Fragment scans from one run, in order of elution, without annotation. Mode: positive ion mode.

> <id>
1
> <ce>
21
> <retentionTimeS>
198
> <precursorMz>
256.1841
Product m/z	rel_int
194.009	15
202.077	13
256.184	100
END

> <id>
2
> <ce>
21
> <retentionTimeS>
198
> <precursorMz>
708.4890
Product m/z	rel_int
113.005	22
152.984	23
171.839	23
179.971	24
228.166	23
301.286	23
350.662	26
389.716	25
611.227	23
708.489	100
END

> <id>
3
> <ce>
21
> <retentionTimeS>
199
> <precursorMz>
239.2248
Product m/z	rel_int
102.128	100
109.002	10
187.931	10
224.779	10
END

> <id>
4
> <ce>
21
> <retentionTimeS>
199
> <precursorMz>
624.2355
Product m/z	rel_int
73.059	30
168.009	31
174.988	31
199.096	29
221.085	78
239.094	41
243.099	29
281.049	28
295.103	61
318.249	30
369.122	35
624.235	100
END

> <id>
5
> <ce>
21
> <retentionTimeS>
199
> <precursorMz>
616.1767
Product m/z	rel_int
92.107	7
203.086	11
209.763	7
377.350	6
394.246	7
616.176	100
END

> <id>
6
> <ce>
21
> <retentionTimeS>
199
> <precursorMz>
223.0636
Product m/z	rel_int
66.959	10
79.027	10
92.868	10
102.857	10
107.118	9
149.023	34
203.085	13
223.064	100
END

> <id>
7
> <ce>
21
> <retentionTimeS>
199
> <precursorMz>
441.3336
Product m/z	rel_int
64.903	9
70.970	8
92.909	9
249.129	9
441.334	100
END

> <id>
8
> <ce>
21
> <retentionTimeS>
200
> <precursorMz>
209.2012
Product m/z	rel_int
95.085	2
124.068	2
135.949	2
149.023	6
195.059	2
209.201	100
END

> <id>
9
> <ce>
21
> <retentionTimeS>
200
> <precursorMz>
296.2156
Product m/z	rel_int
90.977	7
125.107	19
207.186	46
296.215	100
END

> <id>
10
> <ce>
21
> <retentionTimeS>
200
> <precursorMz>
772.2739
Product m/z	rel_int
82.099	55
190.770	55
200.060	61
221.084	73
562.437	66
625.029	71
633.910	60
660.249	70
715.508	70
772.268	100
END

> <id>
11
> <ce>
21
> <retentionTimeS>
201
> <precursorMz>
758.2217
Product m/z	rel_int
122.159	2
149.045	7
167.055	5
202.090	4
221.085	6
225.043	8
239.095	8
244.145	2
281.051	12
299.062	32
341.018	6
355.070	14
359.028	14
369.122	3
415.036	14
429.088	11
503.106	10
758.221	100
END

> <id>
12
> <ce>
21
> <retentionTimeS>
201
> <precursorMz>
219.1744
Product m/z	rel_int
73.092	5
219.174	100
END

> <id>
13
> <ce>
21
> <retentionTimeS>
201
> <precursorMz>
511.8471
Product m/z	rel_int
54.383	83
60.198	89
61.778	88
63.615	91
102.530	83
129.392	76
231.833	76
436.030	100
453.816	86
END

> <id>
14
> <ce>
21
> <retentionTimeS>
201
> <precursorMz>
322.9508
Product m/z	rel_int
56.985	83
73.084	71
88.989	73
105.029	85
145.131	80
164.200	75
201.864	74
213.994	70
218.033	70
281.912	94
296.926	100
301.918	78
END

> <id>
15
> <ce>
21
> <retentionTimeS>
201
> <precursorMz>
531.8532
Product m/z	rel_int
63.978	13
203.085	100
301.834	12
421.739	12
458.836	12
488.099	12
515.356	16
END

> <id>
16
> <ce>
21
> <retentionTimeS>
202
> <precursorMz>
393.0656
Product m/z	rel_int
80.922	39
84.884	44
89.058	33
114.985	37
115.076	39
149.023	100
150.027	79
246.300	33
323.036	40
END

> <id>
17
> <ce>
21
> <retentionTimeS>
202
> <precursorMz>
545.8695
Product m/z	rel_int
85.719	86
90.636	100
96.575	91
107.468	79
115.007	82
131.755	78
134.376	99
148.672	78
187.020	81
243.578	82
305.214	74
END

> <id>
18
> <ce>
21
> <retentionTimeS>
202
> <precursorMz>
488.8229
Product m/z	rel_int
59.024	15
73.055	19
111.994	16
165.134	14
203.086	100
213.186	15
449.922	16
END

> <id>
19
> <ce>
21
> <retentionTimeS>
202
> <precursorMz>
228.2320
Product m/z	rel_int
56.930	5
56.934	4
167.834	5
168.175	6
186.830	4
200.181	5
203.086	29
216.945	6
228.232	100
END

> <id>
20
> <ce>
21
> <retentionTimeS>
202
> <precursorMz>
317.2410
Product m/z	rel_int
51.985	49
86.920	47
102.128	100
145.934	45
149.944	49
168.892	45
244.302	66
END

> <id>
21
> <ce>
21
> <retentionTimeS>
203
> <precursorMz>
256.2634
Product m/z	rel_int
88.076	1
194.009	2
203.086	1
256.263	100
END

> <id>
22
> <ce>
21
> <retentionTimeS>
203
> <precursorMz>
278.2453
Product m/z	rel_int
80.948	21
82.936	10
123.998	9
149.023	44
203.085	57
278.245	100
END

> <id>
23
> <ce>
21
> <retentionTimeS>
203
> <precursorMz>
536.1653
Product m/z	rel_int
80.948	21
82.032	13
114.022	14
202.809	16
203.086	100
281.051	20
299.063	25
415.036	20
536.164	39
END

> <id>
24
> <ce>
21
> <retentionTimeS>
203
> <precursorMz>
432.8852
Product m/z	rel_int
52.654	40
64.213	41
69.423	40
98.984	100
112.698	46
137.719	46
168.859	41
206.401	44
425.630	42
432.886	58
END

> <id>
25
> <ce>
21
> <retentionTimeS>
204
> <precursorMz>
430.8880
Product m/z	rel_int
98.984	44
127.124	19
177.791	19
200.222	19
203.086	100
210.950	23
262.970	19
337.862	21
351.386	22
361.026	28
383.412	19
430.889	50
END

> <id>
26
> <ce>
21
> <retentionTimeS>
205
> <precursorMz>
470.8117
Product m/z	rel_int
115.995	79
156.998	98
168.965	95
174.019	81
236.917	100
237.775	85
273.112	97
273.907	80
334.108	89
363.744	92
END

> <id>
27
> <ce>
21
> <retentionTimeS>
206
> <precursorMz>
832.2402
Product m/z	rel_int
116.037	5
203.086	34
221.084	9
239.094	6
281.051	8
299.063	20
355.070	59
359.028	6
415.037	10
429.089	8
503.107	7
509.344	5
637.026	5
731.385	5
832.240	100
END

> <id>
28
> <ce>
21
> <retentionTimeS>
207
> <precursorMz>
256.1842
Product m/z	rel_int
88.076	7
194.009	14
256.184	100
END

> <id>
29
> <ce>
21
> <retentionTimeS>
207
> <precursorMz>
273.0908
Product m/z	rel_int
273.091	100
273.168	12
273.185	34
273.221	11
END

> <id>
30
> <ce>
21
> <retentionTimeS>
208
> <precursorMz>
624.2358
Product m/z	rel_int
101.090	33
109.068	32
145.163	32
239.095	63
325.127	47
340.902	39
624.238	100
END

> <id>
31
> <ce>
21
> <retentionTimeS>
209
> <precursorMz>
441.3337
Product m/z	rel_int
129.994	8
146.136	8
151.999	8
152.097	9
161.810	9
441.333	100
END

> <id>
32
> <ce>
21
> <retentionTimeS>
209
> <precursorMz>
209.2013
Product m/z	rel_int
58.084	2
100.894	2
111.106	2
121.010	2
135.001	2
135.117	3
144.840	2
149.023	2
171.105	2
173.023	2
191.181	2
203.086	12
203.096	2
209.201	100
END

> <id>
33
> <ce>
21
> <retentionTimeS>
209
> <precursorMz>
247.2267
Product m/z	rel_int
107.070	100
247.228	65
END

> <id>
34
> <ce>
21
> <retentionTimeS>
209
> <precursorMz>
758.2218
Product m/z	rel_int
149.045	8
167.055	5
221.084	6
225.043	5
239.095	7
281.051	9
299.062	36
341.017	5
344.978	3
355.070	14
359.029	17
415.037	14
429.088	11
478.700	2
503.109	10
543.831	2
611.538	2
758.221	100
END

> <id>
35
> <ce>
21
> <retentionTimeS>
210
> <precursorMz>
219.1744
Product m/z	rel_int
146.117	5
150.958	5
219.174	100
END

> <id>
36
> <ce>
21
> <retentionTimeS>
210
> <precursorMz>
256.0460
Product m/z	rel_int
88.076	29
194.009	57
256.046	100
END

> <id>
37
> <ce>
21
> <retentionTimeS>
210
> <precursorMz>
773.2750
Product m/z	rel_int
178.982	17
200.897	14
202.078	100
203.086	31
219.276	12
391.391	14
395.126	14
447.181	14
524.078	16
632.378	14
662.210	15
662.280	17
773.274	28
END

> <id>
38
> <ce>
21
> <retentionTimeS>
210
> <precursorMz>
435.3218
Product m/z	rel_int
53.929	94
56.959	79
98.984	85
109.848	100
109.919	92
185.817	88
205.104	80
220.182	84
221.894	74
226.827	89
352.948	100
358.038	82
END

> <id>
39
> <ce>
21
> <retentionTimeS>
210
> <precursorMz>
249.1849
Product m/z	rel_int
67.969	13
80.948	15
186.893	12
188.040	14
202.078	100
203.083	18
249.185	88
END

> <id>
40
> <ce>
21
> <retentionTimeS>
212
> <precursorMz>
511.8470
Product m/z	rel_int
58.025	13
66.014	13
97.884	12
138.943	12
195.237	11
202.077	100
203.085	22
212.134	13
258.831	12
391.419	15
451.350	16
END

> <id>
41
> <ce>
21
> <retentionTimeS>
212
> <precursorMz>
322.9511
Product m/z	rel_int
63.022	35
158.183	36
281.912	72
322.950	100
END

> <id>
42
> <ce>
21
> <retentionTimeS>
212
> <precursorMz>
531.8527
Product m/z	rel_int
77.940	81
117.069	90
285.192	84
332.254	100
350.176	84
403.231	98
466.996	90
END

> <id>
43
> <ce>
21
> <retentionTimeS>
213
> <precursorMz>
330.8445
Product m/z	rel_int
85.929	79
110.849	81
167.120	100
208.138	96
328.683	85
END

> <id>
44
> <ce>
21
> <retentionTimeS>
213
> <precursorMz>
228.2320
Product m/z	rel_int
163.053	4
163.137	5
202.066	5
203.085	29
228.232	100
END

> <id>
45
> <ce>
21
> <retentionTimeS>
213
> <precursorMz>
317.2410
Product m/z	rel_int
96.016	19
102.128	61
193.200	17
203.085	100
262.953	18
299.163	26
END

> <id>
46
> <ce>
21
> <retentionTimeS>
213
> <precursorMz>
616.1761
Product m/z	rel_int
155.144	8
270.948	8
500.408	7
577.475	8
616.176	100
END

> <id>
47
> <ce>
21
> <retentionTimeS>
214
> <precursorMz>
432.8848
Product m/z	rel_int
98.984	100
204.954	49
235.819	46
432.886	97
END

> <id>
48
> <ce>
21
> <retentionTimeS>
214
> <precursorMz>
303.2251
Product m/z	rel_int
59.955	21
102.127	44
145.817	20
203.086	100
211.086	20
222.071	20
END

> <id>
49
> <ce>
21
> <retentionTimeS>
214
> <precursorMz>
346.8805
Product m/z	rel_int
80.948	100
84.932	28
159.206	31
251.141	32
291.002	34
312.108	31
END

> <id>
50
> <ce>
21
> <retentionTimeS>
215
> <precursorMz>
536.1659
Product m/z	rel_int
104.053	16
133.980	16
180.138	17
203.085	100
281.050	22
299.063	39
477.371	19
517.691	17
536.165	58
END

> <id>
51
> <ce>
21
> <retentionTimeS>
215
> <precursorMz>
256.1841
Product m/z	rel_int
194.009	12
256.184	100
END

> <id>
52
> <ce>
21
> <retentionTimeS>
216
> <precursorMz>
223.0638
Product m/z	rel_int
75.904	9
118.070	11
148.070	8
149.023	13
178.171	9
206.080	9
223.064	100
END

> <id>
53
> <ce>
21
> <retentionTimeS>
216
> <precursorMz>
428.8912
Product m/z	rel_int
53.928	37
61.046	34
160.161	35
202.090	57
208.953	48
302.742	35
341.017	48
359.028	100
END

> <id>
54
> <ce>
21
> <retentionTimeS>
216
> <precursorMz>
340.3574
Product m/z	rel_int
84.965	8
85.964	9
132.168	7
203.085	36
250.901	7
291.350	7
298.804	10
311.907	7
340.358	100
END

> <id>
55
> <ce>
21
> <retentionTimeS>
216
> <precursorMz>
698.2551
Product m/z	rel_int
84.008	15
87.045	14
101.919	14
174.031	13
214.148	14
221.085	26
225.043	20
239.095	35
295.103	53
308.030	14
360.747	15
369.122	44
455.351	14
698.254	100
END

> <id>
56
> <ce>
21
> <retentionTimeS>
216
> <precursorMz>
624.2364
Product m/z	rel_int
67.989	18
92.991	20
221.084	57
239.095	36
295.103	32
302.901	22
398.892	19
566.841	26
624.239	100
END

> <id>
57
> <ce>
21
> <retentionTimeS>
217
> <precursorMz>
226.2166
Product m/z	rel_int
77.082	13
90.977	14
125.055	12
200.902	17
226.217	100
END

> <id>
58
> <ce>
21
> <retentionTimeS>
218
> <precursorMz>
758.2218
Product m/z	rel_int
149.045	5
167.055	4
203.085	16
221.085	5
225.043	7
239.095	7
281.052	10
285.010	3
299.062	39
321.918	2
341.018	5
355.070	11
359.028	18
378.920	2
415.036	14
429.088	16
503.106	9
758.221	100
END

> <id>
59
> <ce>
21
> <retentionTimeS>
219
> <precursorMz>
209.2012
Product m/z	rel_int
149.023	4
187.823	2
194.108	2
203.086	14
209.201	100
END

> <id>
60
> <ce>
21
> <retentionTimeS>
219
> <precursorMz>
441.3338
Product m/z	rel_int
74.916	7
84.054	7
120.006	8
150.186	7
203.086	45
304.750	7
422.966	8
439.028	8
441.333	100
END

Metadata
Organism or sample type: Homo sapiens; human cytomegalovirus
Acquired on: Thermo Orbitrap Exploris 240
Preparation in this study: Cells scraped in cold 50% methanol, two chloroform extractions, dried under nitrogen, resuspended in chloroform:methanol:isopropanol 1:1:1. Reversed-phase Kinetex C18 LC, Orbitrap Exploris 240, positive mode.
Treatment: HCMV infection with vehicle (water)
Method: positive mode, reversed phase C18
Material: cultured primary fibroblast cells
Time: 72 hours post infection
Strain: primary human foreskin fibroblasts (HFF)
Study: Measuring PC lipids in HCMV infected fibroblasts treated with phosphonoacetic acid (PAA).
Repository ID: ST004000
